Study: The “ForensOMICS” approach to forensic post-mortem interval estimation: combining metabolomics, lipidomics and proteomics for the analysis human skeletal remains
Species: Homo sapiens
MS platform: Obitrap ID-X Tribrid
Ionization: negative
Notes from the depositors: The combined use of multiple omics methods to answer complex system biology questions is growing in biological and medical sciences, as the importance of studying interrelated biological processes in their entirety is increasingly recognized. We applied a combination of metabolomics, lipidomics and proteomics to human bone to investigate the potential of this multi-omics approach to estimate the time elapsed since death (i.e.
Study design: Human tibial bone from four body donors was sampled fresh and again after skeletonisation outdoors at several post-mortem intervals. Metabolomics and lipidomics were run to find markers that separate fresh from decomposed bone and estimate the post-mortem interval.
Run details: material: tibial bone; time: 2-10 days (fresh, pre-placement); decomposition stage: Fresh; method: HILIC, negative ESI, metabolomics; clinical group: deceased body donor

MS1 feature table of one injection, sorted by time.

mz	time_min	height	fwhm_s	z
926.699	8.87	9.6e4	14	-
813.601	8.87	7.5e4	13	-
845.609	8.87	6.0e4	5	-
1099.724	8.87	4.1e4	4	-
958.728	8.88	1.9e5	23	-
845.674	8.88	4.2e4	5	-
840.623	8.88	1.8e5	12	-
1035.769	8.88	1.8e5	14	1
1058.701	8.88	1.2e5	5	-
1059.767	8.88	1.1e5	21	-
508.874	8.88	9.6e4	9	-
514.891	8.88	9.5e4	15	-
986.694	8.88	6.4e4	7	-
1046.751	8.88	5.6e4	13	-
576.861	8.88	5.0e4	15	-
996.718	8.89	2.4e5	20	-
446.904	8.89	1.2e5	18	-
814.639	8.89	7.8e4	5	-
452.921	8.89	7.4e4	17	-
903.689	8.90	1.7e5	20	1
911.718	8.90	7.8e4	5	-
757.560	8.90	4.4e4	9	-
368.888	8.90	4.1e4	17	-
1058.756	8.91	8.8e4	23	-
863.619	8.91	4.3e4	6	1
811.590	8.91	4.2e4	3	-
1060.771	8.92	7.7e4	21	-
935.712	8.92	6.9e4	10	-
1002.718	8.92	6.3e4	9	-
614.526	8.92	6.1e4	5	-
1078.742	8.92	5.0e4	5	-
1037.777	8.92	4.9e4	12	-
1045.829	8.92	4.7e4	3	-
1071.840	8.92	4.1e4	19	-
1052.722	8.92	4.1e4	6	1
617.353	8.93	1.0e5	40	-
882.672	8.93	4.7e4	5	-
1101.738	8.93	3.9e4	5	-
838.610	8.94	1.4e5	6	-
791.604	8.94	4.8e4	8	-
767.577	8.94	4.2e4	3	-
1123.604	8.94	3.9e4	4	-
972.662	8.95	9.7e4	6	-
1061.633	8.95	7.9e4	5	1
644.379	8.95	5.5e4	41	-
511.174	8.95	5.2e4	37	-
1055.616	8.96	1.1e5	5	1
915.630	8.96	9.0e4	6	-
747.611	8.96	7.6e4	5	-
936.716	8.96	7.1e4	10	-
901.675	8.96	6.5e4	5	-
797.606	8.97	9.8e4	6	1
874.662	8.97	8.1e4	5	-
1087.758	8.97	4.8e4	10	-
917.627	8.97	4.0e4	4	-
676.586	8.98	2.2e5	6	1
1064.759	8.98	4.5e4	16	-
797.507	8.98	4.3e4	17	-
1028.776	8.98	4.0e4	12	-
638.571	8.98	3.9e4	9	-
527.288	8.99	6.3e4	10	-
520.391	8.99	3.9e4	2	-
833.612	9.00	1.4e5	4	1
825.634	9.00	9.4e4	6	-
870.666	9.00	8.1e4	7	1
1166.774	9.00	8.0e4	5	1
775.485	9.00	7.4e4	33	1
1035.621	9.00	5.7e4	6	-
737.591	9.00	5.3e4	4	1
1022.787	9.00	5.1e4	9	-
536.197	9.00	4.6e4	18	-
1052.767	9.00	4.1e4	5	-
771.632	9.01	2.4e5	6	1
961.614	9.01	2.1e5	6	1
650.571	9.01	1.4e5	6	1
1029.602	9.01	8.4e4	5	-
962.772	9.02	2.2e5	9	-
967.629	9.02	2.0e5	5	1
883.686	9.02	1.6e5	9	-
882.669	9.02	4.7e4	12	-
914.699	9.03	1.1e5	7	-
868.656	9.03	1.1e5	7	-
885.645	9.03	5.9e4	11	-
769.622	9.03	4.4e4	4	-
841.637	9.04	1.6e5	5	1
519.389	9.04	9.8e4	5	-
889.615	9.04	9.7e4	5	1
921.595	9.04	8.0e4	5	1
1123.911	9.04	7.9e4	6	1
844.647	9.04	7.2e4	3	1
835.665	9.04	5.3e4	7	-
1030.605	9.04	5.2e4	6	-
863.658	9.05	2.0e5	11	1
827.616	9.05	8.5e4	7	1
884.690	9.05	7.8e4	11	-
832.450	9.05	5.9e4	32	-
1040.744	9.07	8.0e4	13	-
455.248	9.07	4.7e4	50	-
1057.704	9.07	4.1e4	6	-
894.672	9.08	1.9e5	6	-
774.485	9.08	1.7e5	66	-
915.702	9.08	1.0e5	10	1
1037.733	9.08	9.6e4	18	-
1083.724	9.08	6.4e4	27	-
905.664	9.08	4.2e4	8	-
933.695	9.09	7.0e4	6	-
1077.737	9.09	5.7e4	15	-
943.506	9.09	4.4e4	6	-
629.490	9.09	4.3e4	5	-
618.351	9.09	4.1e4	14	-
1081.707	9.10	1.2e5	15	1
639.518	9.10	1.0e5	6	1
1087.722	9.10	9.8e4	6	1
1005.768	9.10	8.2e4	6	1
1065.724	9.10	7.3e4	7	-
700.607	9.10	6.3e4	5	-
790.626	9.10	4.6e4	6	-
683.526	9.11	1.7e5	5	1
880.659	9.11	1.5e5	16	1
909.700	9.11	7.9e4	13	1
656.509	9.11	7.8e4	3	1
682.526	9.11	7.1e4	4	-
934.700	9.11	5.6e4	15	-
908.685	9.11	4.9e4	18	-
760.616	9.11	4.2e4	7	-
720.569	9.11	4.1e4	6	-
955.710	9.12	2.1e5	22	-
959.712	9.12	1.8e5	9	1
1041.756	9.12	1.4e5	31	1
767.629	9.12	1.1e5	5	-
962.734	9.12	9.4e4	18	-
1038.734	9.12	8.2e4	3	-
917.664	9.12	4.6e4	4	-
726.476	9.12	4.2e4	7	-
706.597	9.12	4.0e4	5	-
1130.732	9.12	3.9e4	6	-
1047.751	9.13	1.5e5	6	-
665.534	9.14	1.9e5	6	1
655.506	9.14	1.1e5	6	-
836.659	9.14	9.9e4	7	-
936.718	9.14	7.2e4	5	-
1097.702	9.14	5.8e4	25	-
1051.712	9.14	5.4e4	2	-
687.429	9.14	3.9e4	10	-
986.738	9.15	1.3e5	17	-
708.544	9.15	4.4e4	5	-
726.623	9.16	1.7e5	5	1
709.541	9.16	1.6e5	6	1
922.656	9.16	1.0e5	5	1
927.612	9.16	5.1e4	12	-
1123.713	9.16	4.1e4	18	1
867.654	9.17	2.2e5	6	-
1024.761	9.17	1.6e5	15	-
901.672	9.17	1.4e5	14	1
626.570	9.17	4.9e4	4	-
922.599	9.17	4.2e4	4	-
927.688	9.18	1.1e5	15	-
844.637	9.18	7.4e4	9	-
596.560	9.18	6.7e4	7	1
1129.727	9.18	5.2e4	18	-
1058.712	9.18	4.5e4	5	-
1036.732	9.19	2.2e5	18	-
696.613	9.19	1.2e5	7	1
1069.747	9.19	5.8e4	15	-
1101.699	9.19	3.9e4	6	-
1103.712	9.20	7.0e4	18	-
1105.714	9.21	4.4e4	10	-
1072.709	9.21	3.9e4	3	-
1004.722	9.22	1.8e5	6	-
896.641	9.22	1.4e5	5	1
818.624	9.22	5.3e4	5	-
897.698	9.23	1.8e5	35	-
917.707	9.23	6.7e4	22	1
1066.728	9.23	5.4e4	7	-
819.629	9.23	4.5e4	5	-
1023.754	9.24	2.3e5	15	-
1021.738	9.24	2.0e5	6	1
928.690	9.24	1.1e5	11	-
955.753	9.24	9.9e4	6	-
1067.734	9.24	8.6e4	5	1
1048.760	9.24	8.3e4	6	-
1091.740	9.24	6.9e4	12	-
749.628	9.24	5.8e4	9	1
889.675	9.24	4.8e4	9	-
969.175	9.24	4.4e4	5	-
920.764	9.24	4.1e4	6	-
1033.709	9.25	1.6e5	11	1
919.760	9.25	4.0e4	8	-
1077.777	9.25	4.0e4	7	-
801.623	9.25	3.8e4	6	-
1107.722	9.25	1.1e5	14	-
1113.736	9.26	1.2e5	10	1
706.558	9.27	1.5e5	6	1
701.611	9.27	4.8e4	4	-
1092.744	9.27	4.4e4	7	-
821.611	9.27	4.1e4	6	-
1089.722	9.27	4.0e4	10	-
1059.728	9.28	2.4e5	20	1
752.548	9.28	1.3e5	5	-
1108.725	9.28	8.4e4	8	1
644.594	9.28	7.5e4	5	1
677.582	9.28	6.4e4	5	-
592.564	9.28	4.4e4	5	-
1043.731	9.29	1.6e5	17	1
898.702	9.29	1.0e5	28	1
1057.710	9.30	6.9e4	10	1
1127.715	9.30	4.9e4	11	-
758.589	9.31	2.2e5	5	1
804.579	9.31	1.3e5	5	1
674.607	9.31	1.1e5	7	1
729.613	9.31	7.3e4	5	1
700.607	9.31	7.2e4	5	-
1073.781	9.31	4.8e4	4	-
1051.754	9.31	4.7e4	3	-
648.591	9.31	4.5e4	5	-
1049.788	9.32	1.2e5	15	1
778.563	9.32	9.1e4	5	-
670.597	9.32	8.5e4	5	1
779.638	9.32	8.1e4	5	1
930.614	9.32	7.4e4	7	-
841.565	9.32	7.1e4	9	-
785.648	9.32	6.2e4	6	-
973.669	9.32	4.0e4	10	-
1077.775	9.32	3.9e4	11	1
732.574	9.33	1.4e5	6	-
981.645	9.33	8.1e4	3	-
1036.771	9.33	6.0e4	13	-
734.583	9.33	5.5e4	9	-
1071.765	9.33	4.9e4	18	-
975.629	9.34	9.2e4	5	-
837.651	9.34	4.9e4	8	-
835.645	9.34	4.8e4	5	-
1085.742	9.34	4.1e4	22	-
703.597	9.35	4.4e4	5	-
852.662	9.36	9.8e4	9	-
938.737	9.36	6.1e4	4	-
970.700	9.36	4.3e4	7	-
1062.788	9.36	4.2e4	6	-
1044.776	9.37	9.3e4	30	-
953.707	9.37	8.8e4	6	1
900.692	9.37	7.9e4	9	-
779.566	9.37	5.5e4	6	-
976.631	9.37	4.4e4	5	-
926.705	9.38	6.9e4	3	-
396.889	9.38	5.1e4	3	-
962.692	9.38	4.3e4	11	-
915.665	9.38	4.1e4	5	-
1109.841	9.38	3.9e4	6	-
811.627	9.39	5.6e4	9	-
856.687	9.39	4.0e4	3	-
869.649	9.41	4.6e4	10	-
955.738	9.42	1.3e5	11	-
881.705	9.42	1.0e5	19	-
1041.712	9.42	5.0e4	10	-
1076.761	9.42	4.3e4	12	-
1084.825	9.42	3.9e4	4	-
1061.785	9.43	4.8e4	15	-
830.670	9.44	5.2e4	3	-
915.693	9.44	4.9e4	9	1
1039.744	9.44	4.3e4	17	-
867.646	9.45	1.3e5	11	-
882.708	9.45	6.6e4	11	-
1006.796	9.46	1.4e5	8	-
1045.789	9.46	8.1e4	21	-
937.733	9.46	7.2e4	17	-
582.878	9.46	6.5e4	17	-
667.605	9.46	5.1e4	6	-
819.669	9.47	1.0e5	5	1
740.639	9.48	1.3e5	6	1
963.749	9.48	7.2e4	14	1
939.748	9.50	9.8e4	16	1
700.599	9.50	7.0e4	5	1
723.613	9.50	4.3e4	6	-
1086.727	9.51	1.5e5	6	1
874.695	9.51	8.3e4	5	1
1021.729	9.51	5.0e4	12	-
779.639	9.51	4.1e4	4	1
749.629	9.52	7.1e4	6	1
920.676	9.52	7.0e4	10	-
832.644	9.52	5.1e4	4	-
1059.771	9.52	5.1e4	10	-
727.620	9.52	4.6e4	4	-
1026.766	9.54	2.4e5	19	-
637.587	9.54	2.2e5	5	1
684.612	9.54	1.9e5	6	1
1028.779	9.54	1.3e5	48	-
693.620	9.54	8.7e4	6	-
910.657	9.54	7.3e4	5	-
708.613	9.54	7.0e4	9	-
668.573	9.56	2.1e5	5	-
695.592	9.56	8.7e4	3	1
759.522	9.56	8.4e4	57	-
847.687	9.56	6.7e4	5	1
746.590	9.56	6.5e4	10	-
1075.801	9.56	5.3e4	7	-
720.557	9.58	6.7e4	4	1
1046.791	9.58	6.4e4	17	-
636.592	9.58	6.4e4	5	-
885.704	9.59	2.0e5	6	1
669.577	9.59	1.5e5	9	1
983.750	9.59	1.5e5	20	-
514.891	9.59	1.1e5	21	-
1063.759	9.59	1.1e5	15	1
1013.772	9.59	6.8e4	12	-
987.746	9.59	6.6e4	16	-
1052.799	9.59	5.5e4	25	-
642.558	9.60	2.4e5	5	1
1021.786	9.61	2.1e5	27	1
1020.775	9.61	1.9e5	17	-
682.596	9.61	1.2e5	5	1
714.623	9.61	1.0e5	5	1
1038.791	9.61	4.1e4	12	-
1027.775	9.62	2.3e5	46	-
971.759	9.62	1.0e5	17	-
704.618	9.62	9.8e4	5	1
984.744	9.62	7.8e4	12	-
1044.697	9.62	4.1e4	14	-
1017.800	9.63	1.9e5	11	1
1012.770	9.63	1.2e5	18	-
840.564	9.63	9.9e4	64	-
720.571	9.63	7.8e4	6	-
1050.787	9.63	5.1e4	19	-
714.416	9.63	4.8e4	33	-
1087.754	9.63	4.4e4	4	-
1043.773	9.64	1.6e5	22	-
917.648	9.64	1.1e5	6	1
973.666	9.64	9.1e4	7	1
839.659	9.64	9.0e4	5	1
1125.619	9.64	5.3e4	6	1
985.634	9.64	5.2e4	5	-
865.674	9.64	5.1e4	7	-
946.741	9.64	4.3e4	13	-
875.610	9.64	3.9e4	18	-
799.664	9.65	2.2e5	6	1
1057.633	9.65	1.0e5	6	1
1063.649	9.65	7.8e4	6	1
891.689	9.65	6.4e4	12	-
1047.765	9.66	1.9e5	14	1
819.669	9.66	1.5e5	6	1
747.595	9.66	5.0e4	7	1
872.679	9.67	9.0e4	6	1
876.678	9.67	5.3e4	7	-
998.782	9.68	4.9e4	14	-
599.327	9.68	4.1e4	24	-
1004.779	9.70	2.3e5	41	-
771.636	9.70	5.4e4	5	1
1085.741	9.70	3.9e4	7	-
853.672	9.70	5.0e4	17	1
1029.790	9.72	1.1e5	23	-
899.714	9.73	9.5e4	10	-
713.414	9.73	8.4e4	81	-
1051.796	9.73	7.6e4	17	-
1077.819	9.73	6.3e4	14	1
681.506	9.73	5.0e4	12	-
1007.727	9.73	4.6e4	4	-
915.701	9.73	3.9e4	13	-
917.706	9.74	1.4e5	12	1
728.639	9.74	6.1e4	5	1
760.524	9.74	5.5e4	43	-
648.592	9.74	5.4e4	3	-
1073.782	9.74	4.7e4	10	-
711.558	9.74	4.1e4	5	-
1046.751	9.75	5.6e4	18	-
1062.748	9.76	4.7e4	20	-
754.654	9.77	2.3e5	5	1
944.726	9.77	7.9e4	9	-
883.719	9.77	7.6e4	5	-
744.626	9.77	5.7e4	5	1
1033.746	9.77	5.3e4	10	-
900.718	9.77	5.1e4	9	1
1053.800	9.78	4.8e4	32	-
924.672	9.80	1.7e5	5	1
1061.823	9.80	6.8e4	14	-
869.662	9.81	8.6e4	14	-
654.602	9.81	5.9e4	6	1
873.704	9.82	2.1e5	5	1
846.656	9.82	1.2e5	5	1
690.603	9.82	6.4e4	5	-
964.782	9.82	4.9e4	11	-
452.921	9.83	9.3e4	15	-
724.644	9.83	8.2e4	6	1
728.536	9.83	5.5e4	5	-
691.605	9.83	4.8e4	5	-
807.593	9.84	1.7e5	2	1
698.628	9.84	1.3e5	5	1
786.626	9.84	1.1e5	5	1
624.592	9.84	6.9e4	5	1
705.595	9.84	4.9e4	2	-
822.575	9.85	1.3e5	5	1
758.595	9.85	8.4e4	4	-
1030.795	9.85	8.3e4	18	-
726.538	9.85	6.1e4	3	-
750.575	9.85	5.9e4	4	-
828.591	9.85	5.8e4	6	1
582.878	9.85	5.7e4	12	-
940.794	9.86	7.6e4	5	-
870.665	9.86	7.3e4	13	1
576.861	9.86	7.2e4	14	-
693.564	9.86	6.3e4	5	-
804.603	9.86	5.6e4	4	-
